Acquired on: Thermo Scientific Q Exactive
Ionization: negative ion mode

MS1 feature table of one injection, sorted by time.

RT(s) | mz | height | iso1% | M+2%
179 | 864.576 | 1.8e5 | 58 | 24
179 | 115.004 | 1.0e5 | - | -
179 | 892.607 | 7.7e4 | 46 | -
179 | 131.071 | 7.6e4 | - | -
179 | 158.127 | 7.3e4 | - | -
179 | 242.104 | 6.7e4 | - | -
179 | 175.001 | 6.1e4 | - | -
179 | 130.015 | 4.4e4 | - | -
179 | 820.563 | 4.2e4 | - | -
180 | 868.607 | 2.6e5 | 55 | 15
180 | 150.887 | 1.1e5 | - | -
180 | 844.608 | 8.5e4 | 46 | -
180 | 293.029 | 6.4e4 | - | -
180 | 268.801 | 6.0e4 | - | -
180 | 220.971 | 5.2e4 | - | -
180 | 266.804 | 4.1e4 | - | -
180 | 250.982 | 2.9e5 | - | -
180 | 152.884 | 1.2e5 | - | -
180 | 252.979 | 1.1e5 | - | -
180 | 196.994 | 8.8e4 | - | -
180 | 94.030 | 7.8e4 | - | -
180 | 166.835 | 7.7e4 | - | -
180 | 164.838 | 6.2e4 | - | -
180 | 270.798 | 4.1e4 | - | -
180 | 191.857 | 3.8e4 | - | -
181 | 162.842 | 1.9e5 | - | -
181 | 209.934 | 1.6e5 | - | -
181 | 211.931 | 6.1e4 | - | -
181 | 166.836 | 5.7e4 | - | -
181 | 296.929 | 4.1e4 | - | -
181 | 294.931 | 4.0e4 | - | -
182 | 194.906 | 2.7e5 | - | -
182 | 286.912 | 1.7e5 | - | -
182 | 232.925 | 1.7e5 | - | -
182 | 164.839 | 2.0e5 | - | -
182 | 132.920 | 4.2e4 | - | -
183 | 166.984 | 1.3e5 | - | -
183 | 118.969 | 9.5e4 | - | -
183 | 123.902 | 6.2e4 | - | -
183 | 94.951 | 5.5e4 | - | -
183 | 174.992 | 4.0e4 | - | -
183 | 234.976 | 3.9e4 | - | -
183 | 105.989 | 4.5e5 | - | -
183 | 172.958 | 3.1e5 | - | -
183 | 116.972 | 2.8e5 | - | -
183 | 74.962 | 1.3e5 | - | -
183 | 217.003 | 7.0e4 | - | -
183 | 191.859 | 5.8e4 | - | -
184 | 235.954 | 3.0e5 | - | -
184 | 254.882 | 2.1e5 | - | -
184 | 189.861 | 1.0e5 | - | -
184 | 288.909 | 7.3e4 | - | -
184 | 201.025 | 6.4e4 | - | -
184 | 122.025 | 6.1e4 | - | -
184 | 278.001 | 5.8e4 | - | -
184 | 136.052 | 4.8e4 | - | -
185 | 156.991 | 1.3e5 | - | -
185 | 156.965 | 4.8e4 | - | -
185 | 138.876 | 1.1e5 | - | -
185 | 113.022 | 1.1e5 | - | -
185 | 165.894 | 8.6e4 | - | -
185 | 99.047 | 5.3e4 | - | -
185 | 140.873 | 5.3e4 | - | -
185 | 236.953 | 4.2e4 | - | -
186 | 252.884 | 2.3e5 | - | -
186 | 154.947 | 2.1e5 | - | -
186 | 143.868 | 3.8e4 | - | -
186 | 163.896 | 9.1e4 | - | -
187 | 179.038 | 3.3e5 | - | -
187 | 142.917 | 2.1e5 | - | -
188 | 136.877 | 1.3e5 | - | -
188 | 209.949 | 7.3e4 | - | -
188 | 198.892 | 5.3e4 | - | -
188 | 121.072 | 4.2e4 | - | -
189 | 158.124 | 2.6e5 | - | -
189 | 121.014 | 4.1e4 | - | -
190 | 157.997 | 2.1e5 | - | -
190 | 138.876 | 1.2e5 | - | -
190 | 82.041 | 4.5e4 | - | -
191 | 94.951 | 4.6e4 | - | -
191 | 200.889 | 4.2e4 | - | -
192 | 120.017 | 6.2e4 | - | -
192 | 107.036 | 4.7e4 | - | -
192 | 132.057 | 4.3e4 | - | -
195 | 157.998 | 4.5e5 | - | -
195 | 169.017 | 6.8e4 | - | -
195 | 195.089 | 4.4e4 | - | -
195 | 110.036 | 4.0e4 | - | -
195 | 76.959 | 5.6e4 | - | -
196 | 157.996 | 2.2e5 | - | -
196 | 96.977 | 1.4e5 | - | -
196 | 232.979 | 3.8e4 | - | -
197 | 108.996 | 1.9e5 | - | -
197 | 95.010 | 5.0e4 | - | -
197 | 121.072 | 3.8e4 | - | -
197 | 76.970 | 3.9e5 | - | -
197 | 95.010 | 5.4e4 | - | -
198 | 241.073 | 1.3e5 | 13 | -
198 | 190.087 | 1.2e5 | - | -
198 | 316.880 | 4.0e4 | - | -
198 | 181.009 | 5.9e4 | - | -
200 | 106.041 | 4.4e5 | - | -
200 | 96.009 | 4.6e4 | - | -
200 | 176.984 | 4.4e4 | - | -
200 | 95.980 | 1.9e5 | - | -
200 | 157.053 | 1.5e5 | - | -
200 | 120.020 | 4.4e4 | - | -
201 | 163.040 | 3.5e5 | 9 | -
201 | 143.990 | 1.3e5 | - | -
202 | 157.997 | 2.8e5 | - | -
202 | 188.035 | 2.2e5 | - | -
202 | 144.100 | 1.5e5 | - | -
202 | 361.065 | 8.8e4 | - | -
202 | 188.017 | 6.5e4 | - | -
203 | 159.058 | 2.6e5 | - | -
203 | 157.053 | 1.6e5 | - | -
203 | 121.944 | 1.6e5 | - | -
203 | 147.012 | 7.6e4 | - | -
203 | 200.046 | 6.8e4 | - | -
204 | 165.040 | 1.0e5 | - | -
204 | 303.233 | 9.1e4 | - | -
204 | 225.140 | 4.1e4 | - | -
204 | 215.083 | 8.4e4 | - | -
204 | 149.055 | 6.2e4 | - | -
204 | 145.042 | 5.4e4 | - | -
204 | 120.987 | 4.0e4 | - | -
205 | 160.068 | 3.5e5 | - | -
205 | 156.065 | 1.7e5 | - | -
205 | 156.046 | 1.1e5 | - | -
205 | 309.280 | 4.1e4 | - | -
206 | 157.053 | 1.9e5 | - | -
206 | 144.101 | 1.8e5 | - | -
206 | 159.128 | 9.2e4 | - | -
206 | 95.010 | 4.3e4 | - | -
206 | 158.032 | 4.0e4 | - | -
207 | 177.905 | 4.0e4 | - | -
207 | 218.082 | 8.1e4 | - | -
207 | 343.285 | 4.3e4 | - | -
208 | 132.045 | 1.2e5 | - | -
208 | 293.179 | 9.0e4 | - | -
208 | 176.072 | 2.3e5 | 11 | -
208 | 311.296 | 9.7e4 | 25 | -
208 | 169.077 | 8.0e4 | - | -
208 | 283.111 | 7.1e4 | - | -
208 | 248.998 | 6.4e4 | - | -
208 | 91.030 | 6.2e4 | - | -
208 | 297.280 | 4.8e4 | - | -
208 | 225.026 | 4.1e4 | - | -
209 | 157.053 | 1.7e5 | - | -
209 | 299.202 | 4.5e4 | - | -
209 | 128.045 | 4.1e4 | - | -
209 | 259.124 | 3.9e4 | - | -
210 | 146.061 | 9.8e4 | - | -
210 | 159.129 | 6.9e4 | - | -
210 | 257.240 | 6.2e4 | - | -
210 | 196.011 | 5.9e4 | - | -
210 | 188.951 | 4.5e4 | - | -
211 | 279.233 | 4.4e5 | - | -
211 | 143.990 | 1.6e5 | - | -
211 | 120.045 | 6.5e4 | - | -
211 | 311.912 | 6.5e4 | - | -
211 | 130.996 | 5.9e4 | - | -
212 | 164.035 | 2.9e5 | - | -
212 | 267.233 | 1.8e5 | - | -
212 | 165.041 | 1.1e5 | - | -
212 | 86.025 | 1.1e5 | - | -
212 | 442.333 | 6.5e4 | 43 | -
212 | 393.278 | 5.6e4 | - | -
212 | 257.925 | 5.5e4 | - | -
212 | 110.899 | 4.8e4 | - | -
213 | 258.921 | 2.2e5 | - | -
213 | 92.051 | 1.1e5 | - | -
213 | 128.999 | 7.5e4 | - | -
213 | 300.968 | 4.8e4 | - | -
213 | 259.921 | 3.9e4 | - | -
213 | 312.908 | 2.3e5 | - | -
213 | 144.100 | 1.3e5 | - | -
213 | 70.946 | 7.1e4 | - | -
213 | 234.981 | 6.5e4 | - | -
213 | 169.041 | 5.9e4 | - | -
214 | 143.991 | 9.8e4 | - | -
214 | 280.236 | 9.5e4 | - | -
214 | 283.114 | 5.5e4 | - | -
214 | 365.246 | 4.4e4 | - | -
214 | 183.041 | 3.9e4 | - | -
214 | 285.271 | 1.3e5 | - | -
214 | 329.923 | 7.1e4 | - | -
214 | 276.978 | 6.3e4 | - | -
214 | 388.878 | 4.1e4 | - | -
215 | 330.919 | 2.6e5 | 22 | -
215 | 314.905 | 9.3e4 | - | -
215 | 283.418 | 7.4e4 | - | -
215 | 181.018 | 1.2e5 | - | -
216 | 269.249 | 4.1e5 | - | -
216 | 257.240 | 1.6e5 | - | -
216 | 414.302 | 8.0e4 | - | -
216 | 211.036 | 7.2e4 | - | -
216 | 314.130 | 6.9e4 | - | -
216 | 221.082 | 6.2e4 | - | -
216 | 447.134 | 5.8e4 | - | -
